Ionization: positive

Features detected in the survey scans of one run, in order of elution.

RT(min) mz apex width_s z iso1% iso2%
17.21 744.724 2.3e1 3 - - -
17.22 526.529 5.5e1 11 - - -
17.22 273.168 4.7e1 4 - - -
17.22 647.621 3.8e1 11 - - -
17.22 485.352 1.4e1 7 - - -
17.23 531.397 4.4e1 5 - - -
17.23 229.139 4.2e1 5 - - -
17.23 217.106 2.3e1 2 - - -
17.23 275.167 1.4e1 5 - - -
17.23 686.650 4.3e1 8 - - -
17.23 575.537 3.1e1 5 - - -
17.23 694.717 3.0e1 3 - - -
17.23 598.610 2.8e1 4 - - -
17.23 643.581 2.5e1 5 - - -
17.23 530.832 2.0e1 10 - - -
17.23 644.916 1.7e1 7 - - -
17.23 613.538 1.7e1 2 - - -
17.23 728.702 1.7e1 5 - - -
17.23 532.393 1.6e1 3 - - -
17.23 500.518 1.4e1 8 - - -
17.24 611.638 3.2e1 4 - - -
17.24 718.706 3.0e1 4 - - -
17.24 685.624 2.1e1 7 - - -
17.24 707.495 1.8e1 3 - - -
17.24 112.086 1.8e1 13 - - -
17.24 1103.753 1.6e1 5 - - -
17.24 515.345 1.4e1 7 - - -
17.24 733.743 1.4e1 7 - - -
17.24 748.755 1.1e1 5 - - -
17.25 487.360 5.7e1 7 - - -
17.25 524.517 4.7e1 14 - - -
17.25 215.127 3.6e1 16 - - -
17.25 563.534 3.4e1 10 - - -
17.25 537.520 3.1e1 11 - - -
17.25 634.870 2.7e1 20 - - -
17.25 698.664 2.6e1 4 - - -
17.25 822.533 2.4e1 3 - - -
17.25 326.876 2.2e1 6 - - -
17.25 544.484 1.9e1 4 - - -
17.25 673.887 1.8e1 5 - - -
